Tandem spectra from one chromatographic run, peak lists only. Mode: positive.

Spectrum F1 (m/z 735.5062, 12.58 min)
[130.8492 53]
[142.0562 50]
[205.0894 46]
[213.0937 71]
[233.0776 52]
[243.0846 51]
[259.0901 66]
[264.2060 49]
[279.0910 78]
[291.1175 50]
[303.1403 51]
[320.1463 76]
[323.1085 91]
[323.1497 45]
[449.2104 57]
[453.2564 60]
[467.2607 47]
[492.3340 63]
[509.3062 202]
[509.7746 54]
[510.3123 145]
[521.2887 72]
[539.3011 54]
[573.4768 49]
[619.2885 89]
[621.3689 78]
[622.3693 76]
[623.3900 101]
[639.7105 50]
[674.4595 45]
[678.4259 64]
[731.5198 70]
[732.5278 50]
[732.6335 62]
[733.4891 501]
[735.5031 999]

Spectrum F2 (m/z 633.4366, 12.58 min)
[136.0783 63]
[206.0779 47]
[376.2222 40]
[377.2339 42]
[390.2414 64]
[391.1733 37]
[393.2405 45]
[409.1791 90]
[411.1904 33]
[427.2789 33]
[435.2737 44]
[521.3050 217]
[523.3312 127]
[589.2972 32]
[630.4214 56]
[631.4515 112]
[633.4340 999]

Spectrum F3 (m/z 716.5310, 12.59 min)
[91.0516 53]
[93.0687 57]
[97.0109 68]
[107.0846 86]
[135.1204 53]
[163.0536 62]
[182.0862 46]
[202.1589 61]
[221.0852 53]
[239.0930 75]
[249.0773 65]
[251.0679 57]
[265.0675 140]
[267.0779 93]
[268.1646 59]
[272.1512 52]
[272.1920 57]
[274.1689 54]
[294.1366 63]
[330.1962 48]
[330.2220 58]
[339.1505 91]
[358.2247 106]
[372.2353 260]
[388.2322 125]
[390.2453 999]
[391.2497 261]
[392.2534 81]
[546.2698 58]
[698.5151 57]
[712.5357 63]
[713.4640 52]
[713.5303 105]
[713.6556 52]
[714.5191 71]
[716.5225 655]

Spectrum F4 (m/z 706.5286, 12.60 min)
[128.0344 94]
[140.0501 82]
[183.0660 63]
[199.1105 67]
[209.0864 61]
[235.0883 68]
[260.1290 117]
[278.1327 63]
[280.1591 142]
[294.1505 85]
[306.1327 491]
[316.1191 66]
[323.2943 84]
[324.1429 85]
[334.1235 137]
[352.1407 181]
[353.7567 60]
[354.2476 106]
[370.1493 150]
[376.2447 79]
[392.2776 62]
[436.2706 127]
[437.2833 81]
[438.2855 94]
[464.2651 60]
[482.2736 288]
[483.2796 156]
[548.3878 61]
[549.3840 63]
[594.4010 315]
[595.4034 164]
[645.4456 60]
[689.3705 86]
[702.5159 161]
[703.5134 86]
[706.5239 999]

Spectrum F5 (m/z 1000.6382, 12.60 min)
[118.1252 45]
[122.0958 37]
[197.0961 42]
[227.0894 42]
[365.2500 40]
[370.1987 77]
[371.1919 40]
[380.1828 88]
[398.1914 99]
[399.2008 34]
[404.2075 48]
[416.2137 45]
[417.2011 41]
[417.2462 40]
[426.1874 80]
[444.2007 76]
[445.1985 87]
[462.2023 67]
[500.2643 36]
[502.2585 43]
[829.5150 55]
[869.5669 37]
[880.5881 62]
[884.5608 72]
[888.4961 66]
[940.6115 148]
[941.6309 48]
[942.6284 87]
[943.6409 38]
[944.6479 38]
[996.5417 38]
[996.6453 49]
[997.6597 47]
[997.7095 48]
[998.6799 41]
[1000.6332 999]

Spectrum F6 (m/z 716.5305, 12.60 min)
[111.0771 59]
[120.0888 67]
[141.0385 72]
[146.1156 62]
[151.0745 66]
[162.1266 62]
[169.0942 71]
[184.1286 105]
[196.1172 72]
[235.1021 62]
[245.1171 65]
[308.1395 62]
[335.2139 89]
[340.2104 87]
[341.2092 67]
[358.2202 164]
[369.2380 64]
[372.2353 360]
[373.2439 121]
[388.2278 91]
[390.2460 999]
[391.2503 507]
[392.2520 129]
[463.3064 91]
[498.3350 96]
[502.3654 71]
[503.3677 91]
[526.5148 71]
[615.8278 87]
[624.3608 76]
[712.5540 75]
[713.5229 60]
[713.5796 72]
[713.6700 122]
[714.5264 227]
[714.6767 79]

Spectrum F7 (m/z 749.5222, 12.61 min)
[115.9178 76]
[118.8743 71]
[123.1226 71]
[140.0508 122]
[157.0800 73]
[198.0885 72]
[210.7894 76]
[224.1380 122]
[228.0889 57]
[242.2663 55]
[253.2010 50]
[297.1153 58]
[339.1547 62]
[354.2499 171]
[390.2378 53]
[416.2335 67]
[427.0602 99]
[469.2829 75]
[474.3690 51]
[504.3019 73]
[631.4517 52]
[645.4423 55]
[660.4489 85]
[689.5081 52]
[699.5432 72]
[705.4771 48]
[706.4532 108]
[709.3790 184]
[710.3837 116]
[745.5973 91]
[746.5026 56]
[746.5507 101]
[747.2012 65]
[747.5184 297]
[749.5161 999]

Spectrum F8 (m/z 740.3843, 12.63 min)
[473.2300 30]
[559.2712 602]
[560.2736 224]
[561.2765 51]
[587.2644 152]
[588.2625 66]
[619.2912 999]
[620.2935 400]
[621.2990 105]

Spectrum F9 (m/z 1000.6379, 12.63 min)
[138.0970 55]
[217.1104 42]
[235.2471 47]
[239.0952 48]
[323.1564 40]
[340.1935 62]
[344.1700 42]
[358.2036 87]
[370.1976 70]
[380.1767 50]
[398.1915 125]
[399.2043 39]
[404.2070 78]
[416.2051 49]
[426.1977 52]
[426.2659 42]
[427.2032 42]
[427.2458 42]
[444.2005 212]
[445.2040 73]
[459.2425 47]
[462.2038 63]
[575.3359 42]
[591.2453 44]
[824.5493 40]
[828.4969 42]
[837.4756 50]
[880.5919 70]
[882.6276 58]
[940.6078 205]
[941.6291 76]
[942.6195 136]
[943.6233 91]
[997.6832 168]
[998.6886 69]
[1000.6317 999]

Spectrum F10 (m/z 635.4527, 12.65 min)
[108.0783 41]
[137.0426 34]
[147.1161 31]
[295.1973 22]
[335.0990 27]
[347.1758 33]
[350.3049 30]
[353.1107 43]
[353.2330 27]
[376.2239 56]
[390.2480 43]
[391.2328 48]
[403.2403 22]
[409.1836 33]
[411.1939 48]
[434.3540 22]
[449.2622 23]
[465.2508 24]
[466.2355 21]
[521.3110 89]
[522.3132 32]
[523.3253 105]
[524.3268 59]
[525.3333 37]
[553.3850 43]
[554.3946 30]
[559.2565 22]
[561.2823 44]
[577.4120 32]
[591.4415 29]
[617.6696 30]
[632.4669 55]
[632.6156 74]
[633.4489 482]
[633.6168 60]
[635.4482 999]

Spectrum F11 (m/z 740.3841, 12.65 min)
[77.0672 77]
[130.1584 81]
[190.1227 101]
[210.0738 75]
[221.0797 101]
[233.0773 90]
[237.1558 88]
[261.2079 73]
[262.2633 74]
[290.1407 79]
[338.1948 75]
[356.1925 70]
[357.1799 75]
[372.3037 82]
[376.2320 77]
[399.1255 78]
[432.2841 73]
[486.1872 90]
[486.2322 84]
[519.2401 96]
[559.2699 925]
[560.2758 394]
[561.2775 129]
[587.2624 316]
[588.2617 102]
[589.2803 86]
[619.2901 999]
[620.2900 764]
[621.2941 382]
[716.5385 95]
[726.5457 69]
[736.5099 206]
[737.5087 127]
[738.5015 81]
[738.5528 75]
[740.3801 159]

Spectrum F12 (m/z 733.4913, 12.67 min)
[189.0887 40]
[207.0993 69]
[208.1037 22]
[217.0854 31]
[219.0900 25]
[233.0818 32]
[235.0967 46]
[239.0879 20]
[243.0686 19]
[251.0914 71]
[252.0913 23]
[261.0757 49]
[279.0856 271]
[280.0875 35]
[297.0974 73]
[353.1603 43]
[411.2333 19]
[449.2156 35]
[450.2213 19]
[505.2695 29]
[509.2328 21]
[561.3383 107]
[562.3433 37]
[563.3494 33]
[617.4031 35]
[618.4069 30]
[619.4116 20]
[621.3601 82]
[622.3687 39]
[623.3707 24]
[673.4638 109]
[674.4644 63]
[675.4623 30]
[730.5213 73]
[731.5167 47]
[733.4854 999]

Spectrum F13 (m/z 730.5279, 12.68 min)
[161.0962 130]
[166.0689 118]
[187.0766 141]
[189.0889 216]
[190.0943 136]
[191.0670 136]
[207.1013 503]
[217.0827 183]
[228.0833 133]
[233.0801 629]
[235.0980 351]
[243.0642 189]
[251.0887 304]
[261.0747 331]
[279.0853 958]
[280.0858 251]
[297.0923 287]
[353.1572 168]
[354.1530 130]
[358.2269 199]
[409.2231 237]
[449.2157 128]
[539.3541 341]
[540.3643 141]
[561.3377 735]
[616.3763 118]
[617.4020 195]
[618.3932 139]
[621.3608 181]
[651.4818 118]
[667.5416 160]
[673.4631 999]
[699.5214 123]
[728.5201 247]
[728.6027 136]
[730.5223 818]

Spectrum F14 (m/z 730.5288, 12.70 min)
[159.0805 75]
[189.0891 128]
[193.0858 88]
[205.0859 78]
[207.1029 239]
[215.0725 65]
[217.0827 146]
[228.0890 61]
[233.0800 215]
[235.0957 258]
[237.0770 80]
[251.0886 95]
[261.0757 137]
[279.0865 999]
[280.0892 109]
[289.1407 80]
[297.0946 159]
[353.1605 135]
[390.2447 62]
[449.2137 99]
[506.2728 66]
[535.2596 66]
[561.3383 352]
[562.3405 149]
[616.3750 63]
[617.3997 133]
[618.3938 122]
[619.3948 91]
[621.3588 169]
[623.3782 77]
[666.5331 81]
[667.5390 70]
[673.4629 461]
[674.4579 150]
[728.5050 69]
[730.5206 654]

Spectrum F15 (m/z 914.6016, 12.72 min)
[109.0674 32]
[174.1311 32]
[180.0852 29]
[278.1418 31]
[308.1694 34]
[314.1740 50]
[332.1853 84]
[342.1674 31]
[354.1692 54]
[360.1759 62]
[372.1783 71]
[378.1928 56]
[379.1961 28]
[381.1604 29]
[382.1602 62]
[400.1761 146]
[401.1819 34]
[418.1832 68]
[419.1834 43]
[446.2528 44]
[474.2487 39]
[519.3023 31]
[686.4915 31]
[742.4457 51]
[744.4613 46]
[749.5092 31]
[794.5571 62]
[799.5112 37]
[802.4616 30]
[854.5759 130]
[855.5827 139]
[856.6006 109]
[857.5945 51]
[911.6328 121]
[912.6407 63]
[914.5972 999]

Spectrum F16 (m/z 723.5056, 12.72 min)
[182.0826 50]
[198.1082 47]
[200.0908 74]
[210.0781 47]
[225.1098 42]
[233.0758 76]
[235.0985 71]
[245.1200 53]
[246.1475 81]
[256.8073 48]
[265.1249 59]
[279.0845 55]
[291.1270 63]
[308.1498 49]
[311.2576 94]
[312.2639 43]
[313.2163 65]
[390.2431 108]
[391.2398 69]
[439.2426 45]
[469.2758 103]
[470.2735 50]
[495.2926 249]
[496.2972 47]
[522.3348 54]
[536.2802 50]
[539.3581 68]
[592.4168 63]
[651.4733 66]
[666.5350 55]
[667.5320 45]
[720.4927 66]
[721.3851 65]
[721.4716 114]
[721.5927 50]
[723.5027 999]

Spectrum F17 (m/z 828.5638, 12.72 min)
[122.0956 52]
[219.0667 41]
[249.1096 38]
[284.1648 46]
[288.1568 115]
[289.1573 41]
[302.1793 66]
[306.1677 55]
[311.2558 47]
[313.1318 43]
[319.1154 45]
[328.1571 77]
[332.1476 76]
[334.1643 123]
[335.1650 41]
[356.1435 40]
[374.1606 165]
[375.1622 60]
[430.3021 44]
[547.2740 52]
[564.2761 42]
[565.2748 43]
[656.4077 74]
[657.4116 40]
[658.4189 67]
[712.4805 45]
[713.5046 42]
[716.4408 77]
[768.5369 131]
[769.5528 81]
[770.5479 72]
[771.5570 80]
[824.4752 88]
[825.4706 65]
[825.6054 39]
[828.5613 999]

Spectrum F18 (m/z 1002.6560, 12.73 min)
[228.1938 69]
[340.2134 119]
[347.1675 92]
[348.1534 91]
[376.2093 72]
[380.1963 72]
[388.2369 56]
[402.1898 94]
[404.2161 82]
[407.1745 94]
[408.1819 86]
[414.2484 75]
[422.2200 63]
[426.2010 62]
[444.2057 114]
[446.2124 91]
[564.3622 63]
[601.0329 79]
[623.2782 96]
[639.3260 58]
[649.4505 80]
[650.2972 73]
[742.4797 83]
[830.5143 86]
[869.5656 72]
[870.5510 77]
[885.6125 74]
[940.6204 97]
[941.6357 73]
[942.6240 176]
[943.6209 71]
[955.6533 75]
[998.6989 92]
[999.7004 96]
[1000.6330 409]
[1002.6522 999]

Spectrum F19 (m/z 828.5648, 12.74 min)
[122.0969 37]
[249.1088 41]
[284.1613 39]
[288.1570 64]
[295.1171 43]
[302.1727 77]
[316.1559 54]
[328.1588 33]
[334.1657 205]
[335.1624 32]
[347.1669 43]
[357.1540 36]
[374.1608 140]
[375.1655 43]
[400.2444 46]
[531.2397 50]
[539.2573 59]
[550.2454 34]
[564.2730 44]
[605.2744 42]
[656.4115 85]
[658.4255 45]
[716.4357 40]
[717.4340 39]
[718.4423 67]
[768.5386 136]
[769.5402 36]
[770.5505 131]
[771.5605 36]
[772.5679 44]
[824.4673 141]
[825.4666 74]
[825.6085 35]
[826.4736 34]
[826.6455 33]
[828.5588 999]

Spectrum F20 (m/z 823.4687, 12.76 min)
[265.1064 76]
[283.1194 55]
[288.1573 57]
[302.1765 59]
[328.1545 81]
[334.1641 152]
[346.1684 65]
[374.1616 146]
[465.2251 113]
[466.2270 60]
[503.2457 107]
[504.2446 57]
[521.2549 67]
[537.2460 105]
[538.2578 194]
[539.2614 125]
[540.2631 111]
[547.2350 55]
[565.2407 114]
[566.2432 87]
[581.2760 98]
[589.2454 102]
[607.2565 210]
[608.2527 96]
[625.2649 106]
[656.4124 72]
[735.4312 59]
[736.4519 179]
[737.4584 83]
[768.5382 149]
[805.4520 146]
[806.4631 85]
[819.5182 54]
[820.5352 91]
[821.5441 136]
[823.4631 999]

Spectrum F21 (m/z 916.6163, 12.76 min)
[224.1120 49]
[275.1287 48]
[296.1625 41]
[298.1796 35]
[303.1194 41]
[314.1727 74]
[316.1930 42]
[321.1310 122]
[322.1383 39]
[327.1688 32]
[330.1671 41]
[331.1547 36]
[332.1869 126]
[333.1873 34]
[360.1802 89]
[372.1775 36]
[373.1884 32]
[378.1905 116]
[379.2001 50]
[391.2122 36]
[400.1744 52]
[418.1881 42]
[632.3427 32]
[684.4436 45]
[685.4301 33]
[744.4656 60]
[749.5184 48]
[854.5765 41]
[855.5821 66]
[856.5893 155]
[857.5903 46]
[858.5919 30]
[912.6334 55]
[913.6269 42]
[914.5958 486]
[916.6137 999]

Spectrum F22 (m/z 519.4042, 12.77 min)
[94.0652 71]
[237.1458 138]
[504.4550 53]
[517.3795 167]
[517.4299 49]
[519.4009 999]

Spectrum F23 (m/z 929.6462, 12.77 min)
[107.0702 46]
[118.1273 49]
[300.1102 48]
[322.1785 44]
[332.1394 54]
[348.8475 46]
[349.1806 68]
[350.1786 58]
[363.0375 56]
[367.1884 58]
[368.1865 37]
[377.1353 41]
[395.1397 41]
[451.1977 50]
[451.2420 58]
[461.3000 75]
[480.3204 49]
[559.2682 47]
[563.3706 105]
[565.2690 37]
[623.4682 41]
[675.4996 55]
[718.4747 54]
[757.5051 46]
[809.6133 58]
[810.5953 37]
[847.6377 90]
[866.6102 52]
[869.6228 246]
[870.6248 118]
[871.6255 72]
[925.5407 47]
[925.6525 64]
[926.5940 67]
[927.6210 150]
[929.6454 999]

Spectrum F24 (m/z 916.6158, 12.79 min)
[166.0674 85]
[224.1103 53]
[259.1010 57]
[286.1778 76]
[303.1181 57]
[314.1742 62]
[316.1878 42]
[321.1360 138]
[322.1338 46]
[332.1858 146]
[338.1578 41]
[342.1701 62]
[358.1616 41]
[360.1839 132]
[364.1462 47]
[378.1928 136]
[379.1949 42]
[382.1673 50]
[388.2231 46]
[418.1885 40]
[591.2603 45]
[682.4279 50]
[684.4330 44]
[744.4739 75]
[749.5125 120]
[750.5154 45]
[796.5635 72]
[803.5121 40]
[854.5754 56]
[855.5850 46]
[856.5894 180]
[857.5893 62]
[912.6321 76]
[913.6248 47]
[914.5920 361]
[916.6131 999]

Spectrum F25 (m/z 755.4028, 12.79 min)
[459.2155 31]
[559.2703 697]
[560.2731 246]
[561.2787 95]
[587.2643 157]
[588.2700 62]
[633.3084 999]
[634.3103 456]
[635.3159 159]
[710.3841 78]
[711.3804 148]
[712.3802 95]

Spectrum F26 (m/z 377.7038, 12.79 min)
[103.0518 173]
[105.0691 706]
[106.0693 184]
[122.0962 250]
[148.1262 87]
[223.1236 84]
[229.1214 87]
[230.1281 102]
[231.1213 173]
[237.1212 909]
[238.1274 105]
[243.1200 903]
[244.1210 105]
[245.1165 357]
[248.1111 105]
[248.9670 95]
[257.1152 175]
[266.1211 249]
[267.1320 163]
[272.1360 89]
[280.1393 639]
[281.1372 194]
[294.1371 130]
[343.2168 86]
[375.2563 351]
[377.7027 999]

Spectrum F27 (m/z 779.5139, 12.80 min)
[140.0472 62]
[313.2737 69]
[317.0844 96]
[351.1064 56]
[377.7050 80]
[378.2058 73]
[378.6955 55]
[500.3951 70]
[502.4168 52]
[553.2886 53]
[559.2540 99]
[559.2883 55]
[581.3133 437]
[582.3193 145]
[583.3090 88]
[583.4639 78]
[593.2776 52]
[633.2986 80]
[663.3992 99]
[664.4090 88]
[665.4229 60]
[669.4131 86]
[762.5028 56]
[775.5358 282]
[776.3834 106]
[776.5341 318]
[777.3843 58]
[777.5511 274]
[779.5117 999]

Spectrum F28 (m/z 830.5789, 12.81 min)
[231.1026 49]
[249.1109 66]
[260.1617 66]
[270.1479 34]
[277.1075 128]
[288.1597 55]
[289.1614 40]
[295.1174 305]
[296.1228 44]
[306.1689 94]
[316.1518 70]
[328.1574 44]
[332.1512 52]
[334.1632 195]
[335.1681 54]
[352.1786 95]
[353.1819 45]
[374.1621 109]
[546.3115 38]
[575.3596 39]
[598.4003 32]
[656.4156 41]
[658.4294 106]
[659.4288 61]
[711.5370 31]
[716.4313 40]
[718.4511 51]
[768.5378 119]
[769.5471 63]
[770.5566 227]
[771.5563 119]
[772.5635 34]
[773.5197 45]
[827.6159 37]
[828.5591 545]
[830.5734 999]

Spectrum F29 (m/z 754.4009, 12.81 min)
[130.1570 48]
[253.0683 36]
[381.1564 31]
[430.2687 30]
[437.2119 38]
[459.2139 42]
[485.2357 43]
[513.2336 33]
[559.2704 597]
[560.2708 195]
[561.2776 49]
[587.2669 125]
[588.2635 57]
[633.3080 999]
[634.3110 516]
[635.3159 101]
[654.3143 30]
[693.3497 32]
[694.3514 35]
[695.3497 52]
[696.3586 43]
[709.3793 586]
[710.3824 458]
[711.3800 956]
[712.3794 560]
[713.3816 157]
[750.5198 71]
[751.5291 61]

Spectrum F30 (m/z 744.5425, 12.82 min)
[105.0527 61]
[118.1230 108]
[122.0959 93]
[205.0889 51]
[223.0943 124]
[234.1492 55]
[251.0918 269]
[252.0935 49]
[262.1491 41]
[269.1007 97]
[290.1355 75]
[308.1502 60]
[311.2626 73]
[348.1392 75]
[360.2447 39]
[408.1655 39]
[495.2975 89]
[518.2715 44]
[520.2909 123]
[572.3931 42]
[575.3632 63]
[576.3906 46]
[630.3911 141]
[631.4005 100]
[632.4089 192]
[633.4231 122]
[634.4006 69]
[635.3732 61]
[687.4797 141]
[689.4852 41]
[693.3632 49]
[709.3790 504]
[740.5114 52]
[742.5222 660]
[742.7036 40]
[744.5389 999]

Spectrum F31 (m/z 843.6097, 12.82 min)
[122.0992 90]
[166.0819 79]
[193.1408 88]
[217.1043 349]
[218.1037 81]
[306.1327 82]
[323.1588 139]
[324.1661 118]
[324.2999 82]
[341.2264 75]
[346.1650 78]
[407.3026 79]
[491.3370 98]
[503.2452 206]
[505.3743 73]
[520.3358 82]
[521.2500 80]
[522.2501 130]
[537.3501 133]
[538.3485 101]
[565.2426 203]
[566.2507 80]
[567.2338 81]
[567.2828 87]
[644.7753 78]
[649.4817 129]
[650.4969 87]
[671.4528 100]
[761.5950 114]
[761.6362 143]
[762.6107 103]
[783.5853 329]
[783.7349 73]
[784.5936 129]
[785.6053 110]
[843.6036 999]

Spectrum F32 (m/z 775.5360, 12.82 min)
[55.0420 57]
[146.1168 83]
[148.1234 49]
[149.1337 50]
[150.1237 35]
[184.0691 44]
[243.1645 54]
[299.2390 78]
[333.0954 48]
[338.1172 43]
[377.6918 57]
[413.2582 64]
[495.3570 45]
[500.3923 41]
[537.9806 55]
[551.2857 46]
[553.2788 37]
[581.3127 90]
[582.3207 60]
[603.3885 71]
[663.4062 143]
[663.4761 39]
[664.4096 104]
[665.4189 35]
[717.5262 47]
[771.5544 41]
[773.3853 41]
[773.5466 94]
[775.5295 999]

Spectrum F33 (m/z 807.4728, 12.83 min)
[146.1181 29]
[242.1568 34]
[288.1594 47]
[294.1508 32]
[306.1656 33]
[334.1637 43]
[352.1768 59]
[421.2290 28]
[459.2171 76]
[464.2956 43]
[476.2525 31]
[504.2394 31]
[515.2444 69]
[516.2545 47]
[531.2395 259]
[532.2393 198]
[533.2521 135]
[559.2348 281]
[560.2365 128]
[591.2604 457]
[592.2642 152]
[593.2664 57]
[594.2644 32]
[594.4252 28]
[609.2723 106]
[610.2776 88]
[640.4351 30]
[729.4426 79]
[730.4433 28]
[757.4286 33]
[758.4489 42]
[789.4583 393]
[790.4615 207]
[791.4645 48]
[804.6307 36]
[807.4690 999]

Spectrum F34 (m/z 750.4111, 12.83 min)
[205.0863 51]
[251.0917 157]
[252.0953 35]
[269.1028 36]
[575.3562 42]
[633.3032 44]
[635.3749 33]
[687.4833 33]
[693.3480 35]
[709.3814 999]
[710.3859 450]
[711.3806 423]
[712.3815 183]
[713.3885 35]
[747.5021 381]
[748.5085 279]

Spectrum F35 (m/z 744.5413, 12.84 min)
[122.0958 52]
[159.0807 39]
[161.0970 32]
[177.0907 53]
[187.0739 42]
[189.0911 37]
[205.0854 185]
[206.0875 41]
[223.0977 82]
[233.0809 168]
[251.0922 999]
[252.0948 125]
[269.1041 153]
[280.1593 47]
[308.1458 36]
[351.1057 39]
[463.2310 93]
[515.3329 64]
[518.2698 50]
[520.2891 34]
[547.4702 38]
[575.3557 195]
[576.3577 52]
[630.3990 124]
[631.3964 83]
[632.4156 97]
[633.4192 65]
[635.3757 121]
[636.3724 47]
[666.5312 32]
[684.5056 34]
[687.4788 174]
[688.4929 83]
[709.3807 450]
[742.5223 631]
[744.5369 830]

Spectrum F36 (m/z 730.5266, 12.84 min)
[150.0886 68]
[221.1203 80]
[230.1223 65]
[233.0816 50]
[234.0868 61]
[237.0752 57]
[244.1737 49]
[248.1268 54]
[266.1403 69]
[270.1126 63]
[276.1131 62]
[279.0860 128]
[293.1729 63]
[294.1342 344]
[295.1404 88]
[305.1742 69]
[390.2489 60]
[391.2782 258]
[392.2838 265]
[417.2921 114]
[446.2563 52]
[477.3202 296]
[478.3265 102]
[537.5384 50]
[558.3837 90]
[589.4398 52]
[621.3640 94]
[642.3462 94]
[643.3461 60]
[651.4800 65]
[667.5299 56]
[673.4719 64]
[727.5045 125]
[728.0147 125]
[728.5196 94]
[730.5241 999]

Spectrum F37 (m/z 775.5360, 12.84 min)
[111.1124 44]
[146.1143 65]
[147.1176 41]
[191.1857 44]
[210.0767 43]
[256.1321 44]
[421.1444 36]
[463.3101 30]
[473.0874 30]
[494.3079 44]
[512.2992 30]
[514.4009 30]
[533.2732 93]
[551.2819 126]
[581.2997 79]
[582.3121 50]
[590.3422 32]
[645.3915 52]
[663.3989 190]
[664.4180 59]
[713.5038 37]
[719.5728 30]
[771.6398 55]
[772.5517 42]
[773.3489 39]
[773.5109 60]
[773.5903 52]
[775.5325 999]

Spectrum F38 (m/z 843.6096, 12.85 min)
[118.0885 58]
[122.0978 66]
[193.1309 88]
[217.1014 76]
[248.1113 61]
[279.1469 83]
[306.1375 64]
[307.1359 55]
[323.1605 166]
[390.2403 51]
[407.2878 54]
[425.2197 61]
[435.2929 54]
[486.8240 53]
[503.2436 156]
[504.2494 72]
[504.3714 53]
[521.2487 70]
[565.2443 224]
[566.2473 100]
[601.4115 116]
[603.4783 63]
[606.5210 52]
[650.4943 77]
[671.4509 55]
[672.4583 60]
[731.4858 55]
[761.6000 57]
[783.5881 254]
[784.5872 176]
[785.5984 72]
[786.5536 51]
[839.5772 60]
[839.7847 49]
[841.6113 53]
[843.6042 999]

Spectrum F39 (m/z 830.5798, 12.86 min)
[259.0974 17]
[270.1481 23]
[277.1061 70]
[278.1097 16]
[288.1589 61]
[289.1583 16]
[295.1168 77]
[298.1439 18]
[305.1647 16]
[306.1690 40]
[314.1366 21]
[316.1536 45]
[334.1667 123]
[335.1674 21]
[352.1722 56]
[374.1599 18]
[426.2469 23]
[486.2779 27]
[538.3766 16]
[575.3517 17]
[580.4145 22]
[598.4099 22]
[656.4189 19]
[658.4323 77]
[659.4307 31]
[710.5323 34]
[718.4563 49]
[719.4466 26]
[768.5374 20]
[769.5471 19]
[770.5557 143]
[771.5556 55]
[772.5548 17]
[773.5182 18]
[828.5620 164]
[830.5753 999]

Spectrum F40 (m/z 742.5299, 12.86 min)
[159.0793 33]
[177.0921 39]
[187.0739 49]
[205.0854 269]
[207.0995 75]
[223.0939 116]
[233.0798 221]
[244.1283 38]
[251.0920 716]
[252.0986 67]
[269.1016 156]
[288.1199 45]
[290.1372 37]
[308.1529 97]
[317.1698 32]
[381.2269 62]
[403.2078 30]
[441.2536 51]
[460.2623 31]
[463.2324 97]
[493.3481 59]
[500.2491 32]
[518.2744 62]
[520.2875 47]
[553.3724 76]
[572.3898 61]
[575.3539 206]
[630.3970 194]
[631.3986 51]
[632.4146 114]
[635.3770 108]
[665.4963 63]
[684.5170 64]
[687.4809 237]
[688.4960 32]
[742.5236 999]

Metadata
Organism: Cyanobacteria
Mass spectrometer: maXis
Preparation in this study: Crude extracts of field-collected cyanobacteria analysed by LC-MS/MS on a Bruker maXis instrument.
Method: maXis LC-MS/MS
Material: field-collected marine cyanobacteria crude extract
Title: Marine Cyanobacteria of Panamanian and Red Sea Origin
